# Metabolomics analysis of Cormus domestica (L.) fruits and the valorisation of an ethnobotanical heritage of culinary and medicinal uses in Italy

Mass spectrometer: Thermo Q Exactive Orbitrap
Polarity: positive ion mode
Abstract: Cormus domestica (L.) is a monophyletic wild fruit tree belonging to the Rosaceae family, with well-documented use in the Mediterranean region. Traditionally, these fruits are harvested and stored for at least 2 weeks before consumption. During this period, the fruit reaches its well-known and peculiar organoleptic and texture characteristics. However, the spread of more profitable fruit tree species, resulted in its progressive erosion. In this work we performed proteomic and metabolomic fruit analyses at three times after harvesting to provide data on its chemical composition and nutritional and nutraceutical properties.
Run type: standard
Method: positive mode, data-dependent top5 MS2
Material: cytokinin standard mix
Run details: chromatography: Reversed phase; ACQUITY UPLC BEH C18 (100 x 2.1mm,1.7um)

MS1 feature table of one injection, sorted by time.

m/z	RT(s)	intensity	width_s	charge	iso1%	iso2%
279.9877	178	1.4e5	11	-	-	-
160.1332	178	1.4e5	31	-	-	-
165.9878	178	1.2e5	10	-	-	-
125.0709	178	1.1e5	18	-	-	-
105.0397	178	1.8e5	9	-	-	-
116.1433	178	1.3e5	11	-	-	-
175.0603	179	2.6e5	244	-	-	-
173.9614	179	2.0e5	183	-	-	-
215.1641	179	1.7e5	39	-	-	-
163.9560	179	1.5e5	22	-	-	-
246.1318	179	1.3e5	16	-	-	-
155.0814	179	1.1e5	21	-	-	-
96.9626	179	1.1e5	9	-	-	-
143.0337	180	1.0e6	4	-	-	-
220.0920	180	4.7e5	6	-	-	-
229.0859	180	2.3e5	227	-	-	-
174.0762	180	1.6e5	17	-	-	-
120.0428	180	1.4e5	8	-	-	-
174.9881	180	1.3e5	11	-	-	-
251.9734	180	1.3e5	4	-	-	-
235.1691	181	2.1e5	46	-	-	-
247.0125	181	1.8e5	85	-	-	-
152.1069	181	1.4e5	33	-	-	-
145.0858	181	1.4e5	11	-	-	-
135.1167	181	1.4e5	44	-	-	-
136.0757	182	2.2e5	284	-	-	-
166.0863	182	1.9e5	138	-	-	-
201.1486	182	1.6e5	15	-	-	-
109.9586	182	1.5e5	122	-	-	-
188.0917	183	1.6e5	33	-	-	-
184.9886	183	1.6e5	98	-	-	-
146.1539	183	4.9e5	52	-	-	-
231.0834	183	4.6e5	24	-	-	-
218.5413	183	3.0e5	6	-	-	-
166.1226	183	2.4e5	107	-	-	-
170.9815	183	2.1e5	17	-	-	-
158.0811	183	1.9e5	222	-	-	-
137.0250	183	1.9e5	235	-	-	-
343.3392	183	1.8e5	27	-	-	-
163.0753	183	1.6e5	140	-	-	-
299.2945	183	1.6e5	32	-	-	-
103.0753	183	1.6e5	6	-	-	-
165.9808	183	1.5e5	96	-	-	-
228.1588	183	1.4e5	6	-	-	-
235.2056	183	1.2e5	8	-	-	-
181.1223	183	1.2e5	6	-	-	-
119.0350	184	1.2e6	7	-	-	-
143.0337	184	8.5e5	5	-	-	-
219.6646	184	8.3e5	3	-	-	-
359.1799	184	4.3e5	7	-	-	-
135.0536	184	3.2e5	6	-	-	-
153.0071	184	2.5e5	40	-	-	-
137.0457	184	2.0e5	6	-	-	-
79.0753	184	1.8e5	8	-	-	-
114.9715	184	1.7e5	6	-	-	-
154.0497	184	1.3e5	6	-	-	-
243.0981	185	6.3e5	8	-	-	-
220.5777	185	5.2e5	3	-	-	-
477.1867	185	5.2e5	3	-	-	-
337.1980	185	5.0e5	8	-	-	-
264.0834	185	3.7e5	8	-	-	-
157.0495	185	3.0e5	13	-	-	-
221.7150	185	2.9e5	8	-	-	-
371.1589	185	2.8e5	7	-	-	-
289.0892	185	2.5e5	10	-	-	-
149.0695	185	2.5e5	7	-	-	-
216.0859	185	1.7e5	10	-	-	-
177.0757	185	1.4e5	23	-	-	-
282.9960	185	1.4e5	19	-	-	-
206.1402	186	8.2e5	6	-	-	-
501.1528	186	7.4e5	10	-	-	-
250.1292	186	2.2e5	6	-	-	-
224.1506	186	2.2e5	4	-	-	-
208.1552	186	2.0e5	6	-	-	-
130.1226	186	1.4e5	7	-	-	-
126.9714	186	1.4e5	6	-	-	-
146.9741	186	1.1e5	6	-	-	-
148.9757	187	7.7e5	11	-	-	-
98.9611	187	2.3e5	20	-	-	-
99.9690	187	1.2e5	7	-	-	-
204.1231	187	1.2e5	10	-	-	-
136.1120	190	9.5e5	81	-	-	-
186.9580	190	1.7e5	44	-	-	-
142.9386	190	1.1e5	16	-	-	-
125.9861	191	1.0e6	15	-	-	-
143.0337	191	8.1e5	4	-	-	-
368.1563	191	6.8e5	3	-	-	-
235.1691	191	1.3e5	21	-	-	-
139.0389	192	3.2e5	27	-	-	-
196.1543	192	2.0e5	48	-	-	-
195.0263	192	1.6e5	22	-	-	-
152.1069	192	1.4e5	26	-	-	-
210.1125	192	1.2e5	7	-	-	-
155.0340	192	1.1e5	14	-	-	-
115.0366	192	3.8e5	52	-	-	-
241.2161	192	1.3e5	8	-	-	-
142.9612	192	1.3e5	10	-	-	-
166.9637	192	1.2e5	6	-	-	-
139.0502	192	1.2e5	16	-	-	-
279.9876	192	9.8e4	8	-	-	-
140.0703	192	9.6e4	5	-	-	-
143.0337	193	9.6e5	6	-	-	-
157.0486	193	1.4e5	7	-	-	-
111.1168	193	1.4e5	46	-	-	-
245.0630	193	1.3e5	11	-	-	-
154.0498	193	1.2e5	9	-	-	-
125.0708	193	1.1e5	5	-	-	-
123.9826	193	9.3e4	7	-	-	-
128.1433	195	1.6e5	81	-	-	-
271.2267	195	1.3e5	13	-	-	-
185.1535	195	1.2e5	14	-	-	-
153.9921	195	1.1e5	14	-	-	-
148.9758	196	6.3e5	13	-	-	-
236.1140	196	2.2e5	5	-	-	-
98.9610	196	1.7e5	8	-	-	-
142.9612	196	1.3e5	7	-	-	-
137.1154	196	1.0e5	12	-	-	-
186.1124	196	1.5e5	7	-	-	-
157.0493	197	2.1e5	6	-	-	-
215.1641	197	1.1e5	12	-	-	-
160.1331	198	1.1e5	10	-	-	-
133.9616	198	1.0e5	6	-	-	-
246.1318	199	1.1e5	18	-	-	-
113.0709	199	1.1e5	14	-	-	-
113.0960	200	1.4e5	43	-	-	-
201.1484	200	1.1e5	17	-	-	-
120.0443	200	1.1e5	7	-	-	-
282.9963	200	1.0e5	3	-	-	-
123.9826	201	1.1e5	4	-	-	-
200.1644	202	1.2e5	5	-	-	-
184.9768	202	1.1e5	7	-	-	-
154.9643	203	1.2e5	24	-	-	-
126.0421	203	1.2e5	18	-	-	-
154.0862	203	1.1e5	8	-	-	-
157.0496	204	2.5e5	10	-	-	-
297.0826	204	1.1e5	10	-	-	-
101.0233	204	1.1e5	12	-	-	-
125.9861	205	1.0e6	11	-	-	-
180.1019	206	2.6e5	36	-	-	-
144.1018	206	1.7e5	50	-	-	-
130.1226	206	1.4e5	7	-	-	-
120.0556	206	1.2e5	14	-	-	-
289.0894	206	2.1e5	16	-	-	-
214.1800	206	1.6e5	26	-	-	-
144.1746	206	1.3e5	7	-	-	-
179.1068	206	1.1e5	5	-	-	-
195.1130	206	1.1e5	15	-	-	-
140.0704	206	1.0e5	11	-	-	-
98.9611	207	1.7e5	7	-	-	-
145.0260	207	1.6e5	39	-	-	-
187.0936	208	2.6e5	27	-	-	-
200.0931	208	1.9e5	81	-	-	-
245.0995	208	1.4e5	7	-	-	-
241.2161	208	1.3e5	15	-	-	-
297.2787	208	1.2e5	6	-	-	-
163.9559	208	1.2e5	30	-	-	-
146.9741	208	1.1e5	9	-	-	-
143.0337	209	8.6e5	5	-	-	-
148.9758	209	6.0e5	14	-	-	-
114.0549	209	2.9e5	535	-	-	-
215.0886	209	1.6e5	64	-	-	-
170.1174	209	1.5e5	53	-	-	-
124.0756	209	1.2e5	10	-	-	-
142.9386	209	1.1e5	8	-	-	-
142.0862	210	1.5e5	73	-	-	-
158.0866	210	1.5e5	32	-	-	-
130.9235	210	1.1e5	9	-	-	-
157.0491	210	2.7e5	4	-	-	-
153.0070	210	1.9e5	13	-	-	-
200.1644	210	1.2e5	9	-	-	-
206.1539	211	1.5e5	18	-	-	-
150.1124	211	1.5e5	48	-	-	-
271.2268	211	1.1e5	8	-	-	-
184.9768	211	1.0e5	11	-	-	-
125.9861	212	1.1e6	13	-	-	-
156.0420	212	7.1e5	61	-	-	-
211.1300	212	2.0e5	39	-	-	-
141.0714	212	1.3e5	29	-	-	-
205.0831	212	1.3e5	6	-	-	-
113.0596	213	7.1e5	355	-	-	-
153.0520	213	4.6e5	40	-	-	-
239.1488	213	4.3e5	26	-	-	-
284.2068	213	2.2e5	20	-	-	-
142.9617	213	1.3e5	12	-	-	-
110.0086	213	1.2e5	11	-	-	-
155.0340	213	1.1e5	18	-	-	-
112.0756	213	1.1e5	7	-	-	-
243.0475	214	3.3e5	27	-	-	-
157.0494	214	2.3e5	7	-	-	-
98.9599	214	1.8e5	24	-	-	-
72.9369	214	1.2e5	38	-	-	-
185.1173	214	1.1e5	5	-	-	-
174.1123	214	1.1e5	16	-	-	-
174.1488	215	2.6e5	44	-	-	-
183.0261	215	1.6e5	48	-	-	-
217.0680	215	1.6e5	48	-	-	-
180.1593	215	1.4e5	6	-	-	-
159.1017	215	1.4e5	16	-	-	-
130.1640	215	1.1e5	11	-	-	-
195.0263	215	1.1e5	8	-	-	-
80.9478	216	1.4e5	14	-	-	-
143.0337	218	9.3e5	7	-	-	-
165.9847	218	1.6e5	12	-	-	-
227.0886	218	1.4e5	34	-	-	-
96.9534	218	1.4e5	39	-	-	-
222.1488	218	1.3e5	19	-	-	-
199.0575	219	5.8e5	34	-	-	-
275.1101	219	3.9e5	12	-	-	-
148.1120	219	1.7e5	16	-	-	-
228.1594	219	1.5e5	33	-	-	-
216.1230	219	1.3e5	9	-	-	-
256.1754	219	1.2e5	9	-	-	-
160.1331	219	1.2e5	23	-	-	-
261.1308	219	6.7e5	20	-	-	-
139.0389	219	3.4e5	123	-	-	-
289.0894	219	3.1e5	12	-	-	-
157.0481	219	2.0e5	16	-	-	-
107.0491	219	1.3e5	4	-	-	-
227.2004	219	1.3e5	16	-	-	-
299.2945	219	1.2e5	9	-	-	-
245.0996	221	1.3e5	15	-	-	-
125.9862	222	1.0e6	10	-	-	-
414.2696	222	1.6e5	13	-	-	-
185.1162	222	1.5e5	23	-	-	-
214.1800	223	1.8e5	12	-	-	-
163.9560	223	1.1e5	7	-	-	-
113.0709	224	1.2e5	11	-	-	-
158.0963	225	2.1e5	46	-	-	-
171.1016	225	1.7e5	30	-	-	-
127.0753	226	5.3e5	50	-	-	-
232.1542	226	2.0e5	48	-	-	-
197.0066	226	1.8e5	55	-	-	-
156.1018	226	1.5e5	48	-	-	-
144.1746	226	1.3e5	8	-	-	-
125.0709	226	1.3e5	11	-	-	-
146.9741	226	1.3e5	13	-	-	-
237.2212	226	1.1e5	5	-	-	-
271.2268	226	1.1e5	17	-	-	-
249.0455	226	1.1e5	8	-	-	-
207.0987	228	1.4e5	15	-	-	-
201.1484	228	1.2e5	25	-	-	-
218.1387	228	1.2e5	10	-	-	-
165.9809	228	1.2e5	5	-	-	-
241.1045	228	1.1e5	7	-	-	-
282.9962	228	1.1e5	6	-	-	-
186.1124	228	1.0e5	6	-	-	-
214.1436	228	1.3e5	11	-	-	-
205.0832	229	1.7e5	18	-	-	-
213.0730	229	1.3e5	9	-	-	-
210.1123	229	1.1e5	8	-	-	-
171.0653	230	2.0e5	67	-	-	-
157.0860	230	1.8e5	6	-	-	-
176.9884	230	1.4e5	50	-	-	-
160.0967	230	1.1e5	5	-	-	-
109.9586	231	1.5e5	20	-	-	-
172.9879	231	1.4e5	21	-	-	-
105.9711	231	1.2e5	21	-	-	-
356.1915	233	1.5e5	12	-	-	-
253.1045	233	1.4e5	10	-	-	-
337.1631	233	3.3e5	4	-	-	-
154.9555	233	2.4e5	255	-	-	-
171.9889	233	1.5e5	52	-	-	-
178.1589	233	1.5e5	7	-	-	-
160.9899	233	1.3e5	26	-	-	-
192.9797	233	1.2e5	7	-	-	-
201.1092	234	2.9e5	29	-	-	-
164.1200	234	2.4e5	38	-	-	-
159.1016	234	1.7e5	29	-	-	-
228.1595	235	1.1e5	13	-	-	-
144.1746	236	1.8e5	14	-	-	-
106.9634	237	1.8e5	275	-	-	-
194.1749	237	1.6e5	11	-	-	-
319.1362	237	7.7e5	8	-	-	-
81.0322	237	5.5e5	5	-	-	-
344.1329	237	4.6e5	3	-	-	-
177.9924	237	2.1e5	172	-	-	-
493.0904	238	1.5e6	4	1	24	36
125.9861	238	1.1e6	10	-	-	-
305.1570	238	7.4e5	14	-	-	-
82.0368	238	5.2e5	3	-	-	-
174.1125	238	4.6e5	3	-	-	-
136.0617	238	4.5e5	6	-	-	-
79.0753	238	4.5e5	6	-	-	-
156.1019	238	3.7e5	5	-	-	-
239.0671	238	3.4e5	6	-	-	-
225.0731	238	3.2e5	70	-	-	-
194.0075	238	3.1e5	189	-	-	-
143.0702	238	3.0e5	195	-	-	-
226.9515	238	2.6e5	15	-	-	-
221.0782	238	2.0e5	38	-	-	-
206.1539	238	1.9e5	28	-	-	-
227.1753	238	1.9e5	38	-	-	-
241.2161	238	1.8e5	19	-	-	-
145.0858	238	1.7e5	104	-	-	-
199.0963	238	1.7e5	22	-	-	-
179.9917	238	1.5e5	6	-	-	-
186.9580	238	1.4e5	11	-	-	-
282.9966	238	1.3e5	6	-	-	-
143.0337	239	9.2e5	15	-	-	-
168.0078	239	4.4e5	184	-	-	-
237.2214	239	1.8e5	16	-	-	-
235.1691	239	1.7e5	48	-	-	-
249.0457	239	1.6e5	11	-	-	-
129.9594	240	1.5e5	8	-	-	-
257.2475	240	1.4e5	11	-	-	-
162.0760	240	1.4e5	70	-	-	-
152.9471	240	1.4e5	12	-	-	-
218.1033	241	2.2e5	15	-	-	-
158.1175	241	1.8e5	108	-	-	-
178.1589	241	1.7e5	3	-	-	-
174.1851	241	1.6e5	13	-	-	-
80.9477	241	1.4e5	9	-	-	-
215.0889	241	1.4e5	4	-	-	-
156.0807	241	9.0e5	33	-	-	-
196.1543	241	1.4e5	10	-	-	-
103.0753	241	1.3e5	54	-	-	-
333.1154	242	8.1e5	6	-	-	-
125.0596	242	5.1e5	166	-	-	-
328.1601	242	4.6e5	6	-	-	-
300.2016	242	3.7e5	14	-	-	-
314.1809	242	3.4e5	14	-	-	-
283.1750	242	2.9e5	13	-	-	-
133.9592	242	1.5e5	42	-	-	-
105.0032	242	1.4e5	5	-	-	-
145.0260	242	1.3e5	4	-	-	-
167.0675	243	4.9e5	68	-	-	-
328.2328	243	1.9e5	11	-	-	-
227.0886	243	1.3e5	6	-	-	-
113.0708	243	1.0e5	3	-	-	-
125.9861	245	1.2e6	7	-	-	-
148.9758	245	4.6e5	14	-	-	-
138.0913	245	2.4e5	138	-	-	-
211.1300	245	1.6e5	5	-	-	-
113.0960	245	1.5e5	6	-	-	-
185.1535	245	1.2e5	12	-	-	-
127.0752	246	6.5e5	14	-	-	-
176.9884	246	1.2e5	7	-	-	-
150.9514	246	1.5e5	30	-	-	-
133.9615	246	1.3e5	6	-	-	-
160.1331	247	3.0e5	4	-	-	-
258.1700	247	1.8e5	34	-	-	-
436.3421	247	1.8e5	38	-	-	-
390.1172	248	1.5e6	4	-	-	-
143.0337	248	8.7e5	8	-	-	-
88.0392	248	7.0e5	4	-	-	-
436.1135	248	5.6e5	3	-	-	-
765.2372	248	4.2e5	3	-	-	-
246.1700	248	3.7e5	49	-	-	-
153.0072	248	2.4e5	11	-	-	-
288.9896	248	1.9e5	73	-	-	-
132.0654	248	1.7e5	66	-	-	-
159.0287	248	1.6e5	15	-	-	-
272.1856	248	1.4e5	11	-	-	-
172.9879	248	1.4e5	10	-	-	-
89.9609	248	1.2e5	10	-	-	-
162.1276	248	1.2e5	7	-	-	-
260.1857	248	1.1e5	11	-	-	-
297.2788	248	1.1e5	9	-	-	-
174.0288	249	6.0e5	291	-	-	-
181.0019	249	3.0e5	236	-	-	-
109.9586	249	1.4e5	18	-	-	-
232.1542	249	1.3e5	13	-	-	-
246.1319	249	1.2e5	18	-	-	-
142.9607	249	1.1e5	5	-	-	-
188.1644	249	1.0e5	7	-	-	-
216.1593	250	4.4e5	34	-	-	-
234.1699	250	1.8e5	12	-	-	-
152.1280	250	1.7e5	19	-	-	-
354.1772	250	7.1e5	3	-	-	-
211.1301	250	1.4e5	8	-	-	-
158.0167	251	1.3e5	9	-	-	-
125.9861	253	1.1e6	8	-	-	-
218.1749	253	1.4e5	7	-	-	-
124.0756	253	1.3e5	5	-	-	-
227.1752	253	1.0e5	8	-	-	-
191.0676	254	6.3e5	29	-	-	-
273.0944	255	2.6e5	16	-	-	-
337.1630	255	2.4e5	3	-	-	-
289.0706	255	1.6e5	7	-	-	-
150.1124	255	1.5e5	20	-	-	-
163.0755	255	1.1e5	5	-	-	-
111.0804	255	7.7e5	68	-	-	-
414.2692	255	1.3e5	7	-	-	-
186.9579	255	1.2e5	6	-	-	-
202.1086	256	7.5e5	12	-	-	-
148.9759	256	3.9e5	83	-	-	-
194.1750	256	1.7e5	19	-	-	-
149.1172	257	3.2e5	29	-	-	-
155.0703	257	3.2e5	92	-	-	-
186.1124	257	1.3e5	12	-	-	-
126.0422	257	1.2e5	12	-	-	-
208.1695	258	2.7e5	13	-	-	-
214.1436	258	1.7e5	27	-	-	-
195.1129	258	1.2e5	6	-	-	-
105.0032	258	1.1e5	15	-	-	-
88.9524	258	1.0e5	7	-	-	-
157.0498	259	1.4e5	25	-	-	-
372.1864	260	9.3e5	7	-	-	-
363.1625	260	8.9e5	7	-	-	-
344.2279	260	8.9e5	7	-	-	-
